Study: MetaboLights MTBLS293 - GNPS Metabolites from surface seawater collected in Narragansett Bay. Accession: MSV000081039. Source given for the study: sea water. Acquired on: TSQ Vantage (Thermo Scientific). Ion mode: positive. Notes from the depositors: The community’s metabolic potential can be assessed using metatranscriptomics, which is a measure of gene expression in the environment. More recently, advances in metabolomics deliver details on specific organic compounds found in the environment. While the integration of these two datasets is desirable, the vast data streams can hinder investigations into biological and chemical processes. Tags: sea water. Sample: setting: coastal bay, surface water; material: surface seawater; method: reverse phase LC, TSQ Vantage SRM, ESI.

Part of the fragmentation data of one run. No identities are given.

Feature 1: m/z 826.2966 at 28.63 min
No., m/e, int
1, 529.3521, 100
2, 765.3395, 78
3, 659.4152, 48
4, 745.6219, 40
5, 756.1862, 35
6, 621.5302, 32
7, 551.4331, 31
8, 690.4672, 31
9, 527.0714, 30
10, 543.3734, 29
11, 767.2093, 26
12, 474.2314, 26
13, 545.5721, 22
14, 319.3739, 20

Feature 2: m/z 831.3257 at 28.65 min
No., m/e, int
1, 813.3945, 100
2, 812.6237, 79
3, 694.8898, 62
4, 771.1620, 59
5, 770.5656, 54
6, 738.2363, 37
7, 795.2486, 35
8, 753.1655, 30
9, 547.3138, 28
10, 500.0292, 25
11, 693.0328, 25
12, 588.0708, 24
13, 669.4007, 24
14, 574.1004, 23

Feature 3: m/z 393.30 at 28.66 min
No., m/e, int
1, 281.1490, 100
2, 375.3479, 25
3, 365.1424, 8
4, 256.9508, 6
5, 311.0919, 6
6, 324.8896, 5
7, 232.8543, 5
8, 336.9239, 5
9, 334.1571, 4
10, 213.1858, 4
11, 375.9232, 4
12, 307.1290, 3
13, 265.3262, 3

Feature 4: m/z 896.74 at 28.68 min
No., m/e, int
1, 639.4774, 100
2, 613.5137, 47
3, 319.1665, 46
4, 776.3424, 4
5, 599.6155, 4

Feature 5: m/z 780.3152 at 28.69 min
No., m/e, int
1, 765.2526, 100
2, 721.4757, 47
3, 764.2373, 34
4, 722.3665, 19
5, 551.0903, 16
6, 550.2797, 10
7, 661.4589, 9
8, 617.9701, 7
9, 662.4812, 6
10, 738.3520, 6
11, 401.3803, 6
12, 510.3938, 5
13, 728.2006, 5
14, 763.3381, 5

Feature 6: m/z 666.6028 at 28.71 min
No., m/e, int
1, 607.4158, 100
2, 649.3194, 53
3, 530.7298, 33
4, 650.3259, 24
5, 608.4021, 19
6, 355.0941, 15
7, 604.0175, 13
8, 530.1428, 13
9, 586.4725, 11
10, 599.4841, 10
11, 379.0463, 10
12, 639.3626, 10
13, 514.4933, 10
14, 515.7200, 10

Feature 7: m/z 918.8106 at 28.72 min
No., m/e, int
1, 858.4738, 100
2, 901.2070, 89
3, 550.2449, 72
4, 766.3969, 41
5, 871.9985, 38
6, 491.9930, 35
7, 655.9783, 34
8, 603.6620, 34
9, 601.5344, 30
10, 841.2573, 28
11, 836.2170, 27
12, 846.6315, 26
13, 818.2656, 26
14, 577.6287, 25

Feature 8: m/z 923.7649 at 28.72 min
No., m/e, int
1, 642.5612, 100
2, 640.5106, 68
3, 641.4981, 46
4, 639.5928, 43
5, 319.2766, 28
6, 668.5211, 14
7, 320.1610, 12
8, 865.6943, 10
9, 321.3837, 8
10, 872.1287, 7
11, 856.9467, 6
12, 628.5790, 6
13, 527.4221, 6
14, 809.3256, 5

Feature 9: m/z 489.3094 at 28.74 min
No., m/e, int
1, 309.0706, 100
2, 291.0977, 20
3, 420.7658, 19
4, 252.9604, 14
5, 433.1635, 10
6, 310.1814, 10
7, 471.3177, 6
8, 407.3392, 5
9, 430.2071, 4
10, 408.3364, 4
11, 443.0260, 4
12, 431.0682, 3
13, 389.3110, 3
14, 406.1304, 3

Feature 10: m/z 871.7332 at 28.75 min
No., m/e, int
1, 615.4577, 100
2, 321.2010, 26
3, 573.5013, 5
4, 614.5746, 5
5, 667.5091, 4
6, 513.2209, 4
7, 735.3266, 3

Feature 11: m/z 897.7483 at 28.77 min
No., m/e, int
1, 641.4789, 100
2, 615.4439, 52
3, 613.3674, 33
4, 319.2134, 20
5, 321.2514, 17
6, 642.4610, 8
7, 614.5254, 6
8, 320.3449, 6
9, 599.5485, 4
10, 616.4186, 4
11, 640.3514, 3

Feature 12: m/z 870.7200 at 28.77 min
No., m/e, int
1, 613.6049, 100
2, 319.2603, 57
3, 614.4802, 9
4, 613.0518, 7
5, 810.3984, 7
6, 587.5709, 6
7, 615.4622, 5
8, 357.1673, 4
9, 666.1237, 4
10, 701.0624, 4
11, 810.9833, 3
12, 700.5449, 3

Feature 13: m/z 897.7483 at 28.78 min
No., m/e, int
1, 642.5076, 100
2, 641.5279, 45
3, 616.2225, 33
4, 319.1726, 26
5, 321.2322, 17
6, 643.4438, 15
7, 613.5537, 14
8, 322.2307, 13
9, 615.4992, 13
10, 614.3969, 6
11, 825.5474, 6
12, 320.0826, 6
13, 783.2421, 5
14, 671.2005, 5

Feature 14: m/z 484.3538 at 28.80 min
No., m/e, int
1, 411.1980, 100
2, 466.8712, 16
3, 306.1810, 13
4, 484.3558, 11
5, 372.2307, 6
6, 414.7759, 6
7, 453.1317, 5
8, 365.0684, 4
9, 436.3911, 3
10, 466.1125, 3
11, 364.2295, 3

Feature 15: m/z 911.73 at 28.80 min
No., m/e, int
1, 614.4813, 100
2, 613.4344, 75
3, 654.5807, 71
4, 655.3968, 59
5, 653.3271, 37
6, 628.3220, 29
7, 513.4816, 22
8, 874.9146, 21
9, 626.3832, 20
10, 851.5824, 19
11, 615.6428, 18
12, 867.4728, 17
13, 640.4653, 14
14, 625.5378, 11

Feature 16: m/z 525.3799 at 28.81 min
No., m/e, int
1, 467.2188, 100
2, 507.2800, 79
3, 465.3882, 31
4, 508.1008, 28
5, 359.2304, 27
6, 516.0100, 23
7, 375.2855, 16
8, 212.8193, 14
9, 399.0212, 13
10, 443.0608, 13
11, 394.4832, 11
12, 439.3040, 10
13, 271.2676, 10
14, 412.1118, 9

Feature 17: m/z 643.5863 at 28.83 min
No., m/e, int
1, 625.3289, 100
2, 626.0546, 34
3, 574.7664, 22
4, 269.0114, 20
5, 531.4855, 19
6, 291.1592, 19
7, 543.5895, 17
8, 387.3560, 13
9, 583.2947, 13
10, 465.2950, 12
11, 308.3632, 12
12, 487.9125, 12
13, 375.3455, 12
14, 507.9718, 11

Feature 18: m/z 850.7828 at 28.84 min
No., m/e, int
1, 577.5754, 100
2, 790.6072, 90
3, 832.5580, 39
4, 577.0487, 21
5, 551.6836, 18
6, 730.4585, 13
7, 355.0215, 9
8, 691.0683, 8
9, 672.2783, 7
10, 833.4298, 6
11, 559.6117, 6
12, 713.8137, 6
13, 339.2340, 5
14, 596.5074, 5

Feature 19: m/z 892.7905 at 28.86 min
No., m/e, int
1, 833.3260, 100
2, 875.3953, 45
3, 619.5186, 31
4, 773.3934, 26
5, 857.4659, 25
6, 833.8721, 19
7, 858.6220, 17
8, 847.6119, 17
9, 876.6653, 14
10, 593.6419, 12
11, 707.5999, 11
12, 460.0094, 11
13, 577.5391, 10
14, 575.4613, 8

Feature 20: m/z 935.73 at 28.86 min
No., m/e, int
1, 875.4664, 100
2, 815.1409, 16
3, 815.7838, 12
4, 877.5286, 9
5, 729.0214, 8
6, 803.4243, 8
7, 654.3666, 7
8, 899.6242, 6
9, 638.4596, 6
10, 618.7474, 5
11, 614.0789, 5
12, 678.6064, 5
13, 636.5679, 5
14, 876.5325, 4

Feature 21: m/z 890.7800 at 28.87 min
No., m/e, int
1, 890.7709, 100
2, 830.4587, 19
3, 804.3127, 10
4, 729.7685, 9
5, 633.5023, 7
6, 634.3600, 7
7, 656.5207, 5
8, 570.2289, 5
9, 539.1212, 4
10, 821.8418, 4
11, 728.5507, 4
12, 371.2273, 4
13, 808.9844, 3
14, 873.0142, 3

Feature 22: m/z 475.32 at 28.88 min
No., m/e, int
1, 457.3431, 100
2, 415.2165, 20
3, 432.3509, 19
4, 414.1988, 19
5, 458.3458, 14
6, 394.3817, 10
7, 433.3642, 9
8, 392.3355, 5
9, 429.1134, 5

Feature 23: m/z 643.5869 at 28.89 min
No., m/e, int
1, 627.4223, 100
2, 626.2386, 89
3, 599.2567, 39
4, 353.3005, 37
5, 371.2608, 36
6, 609.1265, 36
7, 626.7910, 24
8, 559.1968, 19
9, 609.7311, 17
10, 469.3177, 17
11, 587.0844, 15
12, 576.7003, 15
13, 501.3153, 13
14, 348.1499, 13

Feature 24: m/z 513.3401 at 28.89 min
No., m/e, int
1, 495.2357, 100
2, 444.8007, 33
3, 467.0420, 27
4, 347.2939, 27
5, 410.9852, 27
6, 273.2840, 26
7, 407.3501, 23
8, 453.3216, 21
9, 311.2162, 19
10, 455.2448, 18
11, 364.9894, 16
12, 327.0046, 16
13, 243.0921, 15
14, 343.3229, 13

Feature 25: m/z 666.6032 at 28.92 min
No., m/e, int
1, 607.3285, 100
2, 606.5319, 84
3, 648.4121, 56
4, 598.9269, 32
5, 569.3167, 27
6, 620.2902, 24
7, 605.9671, 24
8, 631.0580, 23
9, 529.6224, 22
10, 534.4088, 22
11, 373.2440, 21
12, 585.2445, 18
13, 479.6612, 15
14, 459.1910, 15

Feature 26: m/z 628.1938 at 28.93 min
No., m/e, int
1, 371.0807, 100
2, 609.3904, 75
3, 354.9787, 55
4, 610.4737, 51
5, 567.4485, 32
6, 569.3239, 32
7, 592.6103, 31
8, 565.6779, 28
9, 223.0813, 27
10, 206.9766, 22
11, 591.2494, 20
12, 618.7481, 19
13, 375.4191, 19
14, 445.4099, 18

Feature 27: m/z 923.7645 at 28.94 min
No., m/e, int
1, 641.5006, 100
2, 639.4573, 88
3, 319.2147, 31
4, 640.2623, 8
5, 864.5223, 8
6, 627.4922, 6
7, 321.3597, 5
8, 625.5909, 4
9, 787.5995, 4
10, 865.8605, 4

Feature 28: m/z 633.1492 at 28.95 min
No., m/e, int
1, 615.0447, 100
2, 614.2849, 46
3, 319.1597, 41
4, 535.4768, 34
5, 601.4732, 34
6, 320.0580, 34
7, 551.3680, 31
8, 597.4680, 28
9, 533.2780, 27
10, 260.0500, 27
11, 555.2570, 24
12, 351.0862, 24
13, 511.3453, 23
14, 377.1542, 22

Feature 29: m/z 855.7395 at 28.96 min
No., m/e, int
1, 599.5342, 100
2, 600.4886, 38
3, 788.6919, 31
4, 551.5797, 22
5, 577.4216, 19
6, 573.8138, 15
7, 398.0672, 13
8, 810.7949, 12
9, 774.4930, 11
10, 498.6924, 11
11, 571.0861, 11
12, 652.4080, 11
13, 826.6288, 10
14, 535.8930, 10

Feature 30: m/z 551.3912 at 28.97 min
No., m/e, int
1, 533.2875, 100
2, 491.3741, 52
3, 211.2001, 43
4, 425.2502, 37
5, 267.2124, 21
6, 493.1370, 20
7, 383.2292, 18
8, 534.2148, 17
9, 404.2059, 15
10, 532.3203, 14
11, 522.5406, 14
12, 483.2849, 13
13, 419.3489, 12
14, 341.1510, 12

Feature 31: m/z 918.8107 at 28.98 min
No., m/e, int
1, 859.1259, 100
2, 859.7352, 65
3, 663.0667, 56
4, 901.3147, 35
5, 900.7437, 35
6, 902.5991, 34
7, 601.6060, 32
8, 884.6358, 27
9, 799.4051, 27
10, 553.1067, 26
11, 621.1553, 25
12, 661.6439, 18
13, 604.5931, 17
14, 619.4559, 17

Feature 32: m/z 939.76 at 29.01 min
No., m/e, int
1, 656.4288, 100
2, 655.6056, 90
3, 640.5651, 88
4, 642.4001, 70
5, 654.4407, 46
6, 653.5504, 40
7, 639.6368, 26
8, 682.4432, 21
9, 822.5479, 17
10, 734.2819, 17
11, 768.8583, 17
12, 871.4025, 17
13, 921.4479, 17
14, 336.3135, 15

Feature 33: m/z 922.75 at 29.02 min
No., m/e, int
1, 639.4580, 100
2, 862.6022, 18
3, 319.3272, 12
4, 640.2758, 9
5, 786.5521, 6
6, 904.5657, 5
7, 788.4048, 5
8, 904.0536, 4
9, 637.4639, 3
10, 891.8998, 3

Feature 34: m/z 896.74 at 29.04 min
No., m/e, int
1, 639.4589, 100
2, 613.3845, 59
3, 319.1972, 45
4, 599.6380, 4
5, 716.0362, 3

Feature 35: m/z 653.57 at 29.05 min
No., m/e, int
1, 653.5607, 100
2, 533.4147, 29
3, 593.3724, 18
4, 635.2620, 13
5, 383.3273, 12
6, 516.9756, 11
7, 595.0616, 7
8, 333.2405, 7
9, 597.1605, 6
10, 527.4161, 6
11, 475.1924, 5
12, 611.5336, 5
13, 607.5599, 4
14, 585.9525, 4

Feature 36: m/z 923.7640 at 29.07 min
No., m/e, int
1, 642.4896, 100
2, 640.4872, 65
3, 639.6415, 30
4, 641.3794, 24
5, 319.2849, 20
6, 627.5067, 10
7, 789.1956, 6
8, 656.7452, 3
9, 865.4216, 3
10, 626.3857, 3
11, 595.0059, 3

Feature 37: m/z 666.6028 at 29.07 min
No., m/e, int
1, 357.1903, 100
2, 607.1478, 91
3, 608.3867, 56
4, 649.2618, 54
5, 599.1163, 50
6, 650.6236, 35
7, 530.5715, 35
8, 623.4260, 35
9, 594.5122, 29
10, 630.9886, 27
11, 525.1395, 25
12, 547.5607, 20
13, 620.7620, 20
14, 331.2027, 20

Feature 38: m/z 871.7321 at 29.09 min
No., m/e, int
1, 614.6159, 100
2, 615.5447, 84
3, 613.5046, 53
4, 835.3337, 38
5, 319.1555, 34
6, 319.9165, 23
7, 734.6980, 15
8, 853.2466, 11
9, 784.3608, 11
10, 787.1403, 11
11, 599.3408, 9
12, 555.2453, 9

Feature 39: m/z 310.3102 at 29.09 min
No., m/e, int
1, 293.1829, 100
2, 275.2320, 69
3, 184.0939, 60
4, 142.0729, 53
5, 254.1893, 45
6, 240.2330, 44
7, 156.0748, 43
8, 228.2069, 41
9, 247.1896, 38
10, 170.0571, 36
11, 127.9616, 34
12, 198.1772, 34
13, 212.1778, 24
14, 113.9444, 23

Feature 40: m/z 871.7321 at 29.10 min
No., m/e, int
1, 615.4879, 100
2, 321.3798, 10
3, 854.3325, 7
4, 573.5223, 7
5, 320.8130, 5
6, 804.5046, 4
7, 614.6805, 4
8, 616.4698, 4
9, 724.3963, 3

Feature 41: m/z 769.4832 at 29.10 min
No., m/e, int
1, 491.2791, 100
2, 519.2667, 53
3, 649.7604, 3
4, 663.2558, 3
5, 751.0313, 3

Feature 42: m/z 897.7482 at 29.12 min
No., m/e, int
1, 641.4905, 100
2, 615.5912, 42
3, 613.5163, 34
4, 319.2088, 28
5, 321.3028, 24
6, 642.5060, 11
7, 640.5854, 7
8, 614.5689, 5
9, 599.3494, 4
10, 577.5082, 3
11, 616.6036, 3
12, 880.5567, 3
13, 320.2769, 3
14, 600.6398, 3

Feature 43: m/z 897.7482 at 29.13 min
No., m/e, int
1, 642.4033, 100
2, 641.4858, 48
3, 616.5956, 37
4, 615.5021, 30
5, 614.4358, 26
6, 613.4915, 21
7, 321.1370, 21
8, 319.1884, 14
9, 643.3867, 13
10, 322.3743, 13
11, 320.3524, 10
12, 600.4152, 8
13, 881.5308, 7
14, 757.3669, 6

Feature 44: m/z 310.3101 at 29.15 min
No., m/e, int
1, 276.2109, 100
2, 294.2263, 96
3, 255.2862, 39
4, 242.9913, 28
5, 241.2733, 22
6, 128.0426, 21
7, 157.0823, 21
8, 142.9563, 21
9, 156.0859, 20
10, 227.1811, 20
11, 142.0999, 20
12, 199.1588, 19
13, 213.2161, 17
14, 171.1744, 16

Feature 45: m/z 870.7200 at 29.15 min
No., m/e, int
1, 613.5018, 100
2, 319.1733, 30
3, 851.5411, 4
4, 852.5858, 4
5, 588.7030, 3
6, 551.6134, 3

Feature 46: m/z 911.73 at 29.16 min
No., m/e, int
1, 513.1671, 100
2, 614.6763, 72
3, 613.4404, 52
4, 654.5642, 49
5, 655.5051, 36
6, 851.5424, 20
7, 628.5992, 17
8, 626.7138, 15
9, 893.4410, 15
10, 653.4596, 14
11, 627.3893, 13
12, 615.5610, 13
13, 583.2515, 10
14, 657.4718, 9

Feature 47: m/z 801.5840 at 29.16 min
No., m/e, int
1, 613.4932, 100
2, 505.3477, 53
3, 545.4688, 36
4, 741.2169, 34
5, 669.4854, 26
6, 319.2292, 26
7, 655.4467, 24
8, 754.5727, 17
9, 783.5624, 16
10, 517.2805, 15
11, 771.5862, 12
12, 552.1374, 11
13, 349.1965, 11
14, 671.3436, 10

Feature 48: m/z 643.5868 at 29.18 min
No., m/e, int
1, 525.1224, 100
2, 625.6641, 97
3, 507.7870, 46
4, 615.5139, 43
5, 583.3732, 36
6, 599.3995, 35
7, 540.1520, 29
8, 522.7675, 28
9, 481.1756, 27
10, 562.3178, 25
11, 399.3204, 23
12, 625.0622, 22
13, 584.6625, 21
14, 626.4852, 20

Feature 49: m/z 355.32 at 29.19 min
No., m/e, int
1, 313.2402, 100
2, 314.1687, 78
3, 331.0871, 34
4, 331.9924, 24
5, 295.2565, 9
6, 296.1139, 5

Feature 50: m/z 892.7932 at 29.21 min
No., m/e, int
1, 833.4788, 100
2, 619.5184, 21
3, 601.3842, 20
4, 875.8325, 17
5, 857.5635, 16
6, 875.2197, 10
7, 594.5284, 10
8, 593.3375, 8
9, 849.5705, 8
10, 777.7340, 7
11, 397.3380, 7
12, 577.6830, 7
13, 865.3664, 6
14, 838.1654, 6

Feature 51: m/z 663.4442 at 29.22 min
No., m/e, int
1, 475.4763, 100
2, 407.1640, 91
3, 505.4071, 75
4, 603.5098, 73
5, 607.1728, 73
6, 645.3290, 55
7, 594.9471, 36
8, 293.0447, 29
9, 527.3372, 25
10, 551.4960, 23
11, 491.3133, 23
12, 619.3964, 22
13, 421.0986, 22
14, 507.3495, 21

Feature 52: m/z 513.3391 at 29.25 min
No., m/e, int
1, 495.0456, 100
2, 496.0427, 46
3, 467.1965, 46
4, 346.3015, 44
5, 454.9748, 39
6, 407.2656, 37
7, 469.3894, 35
8, 272.9948, 33
9, 377.2534, 32
10, 483.6701, 30
11, 440.4874, 28
12, 432.4613, 23
13, 216.0681, 21
14, 271.1590, 20

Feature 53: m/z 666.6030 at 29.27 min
No., m/e, int
1, 607.3411, 100
2, 648.1945, 65
3, 547.5280, 59
4, 631.4376, 51
5, 462.8220, 43
6, 606.3046, 42
7, 530.6002, 36
8, 584.6432, 33
9, 409.2594, 24
10, 410.3990, 21
11, 649.3780, 21
12, 540.9388, 21
13, 623.1965, 20
14, 625.8745, 19

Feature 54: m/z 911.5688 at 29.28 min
No., m/e, int
1, 513.3057, 100
2, 601.3660, 18
3, 655.4785, 16
4, 657.4754, 14
5, 514.3641, 8
6, 583.3704, 8
7, 615.5104, 7
8, 613.4518, 7
9, 512.7043, 4

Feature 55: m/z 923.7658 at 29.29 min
No., m/e, int
1, 641.4460, 100
2, 639.4426, 77
3, 319.2295, 35
4, 640.3483, 9
5, 321.3604, 9
6, 625.6154, 4
7, 668.7213, 4
8, 906.1712, 3
9, 627.5363, 3
10, 617.7202, 3

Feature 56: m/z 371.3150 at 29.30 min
No., m/e, int
1, 259.0206, 100
2, 128.9290, 67
3, 146.9168, 58
4, 240.7984, 37
5, 110.9223, 14
6, 329.0589, 3

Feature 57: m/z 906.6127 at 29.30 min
No., m/e, int
1, 606.4929, 100
2, 888.5034, 55
3, 605.5187, 53
4, 845.4319, 46
5, 604.4003, 45
6, 846.5548, 40
7, 603.4146, 35
8, 786.5446, 22
9, 702.5405, 11
10, 838.7382, 11
11, 818.6578, 10
12, 340.3908, 8
13, 572.2419, 8
14, 870.8265, 8

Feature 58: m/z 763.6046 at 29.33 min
No., m/e, int
1, 394.2923, 100
2, 393.2008, 96
3, 704.5521, 4
4, 746.5440, 4

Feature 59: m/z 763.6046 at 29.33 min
No., m/e, int
1, 394.2352, 100
2, 395.4431, 78
3, 393.3341, 76
4, 705.2887, 58
5, 747.2775, 24
6, 645.4268, 20
7, 473.3607, 9
8, 719.9780, 8
9, 609.2520, 8
10, 746.3069, 8
11, 658.4666, 8
12, 620.6299, 8
13, 499.6516, 7
14, 585.6357, 6

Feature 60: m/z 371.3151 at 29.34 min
No., m/e, int
1, 259.0324, 100
2, 128.8783, 72
3, 146.8878, 71
4, 259.9807, 46
5, 240.8949, 37
6, 241.9112, 16
7, 110.9065, 15
8, 147.9199, 14
9, 129.9336, 12
10, 354.2573, 4
11, 112.0399, 4
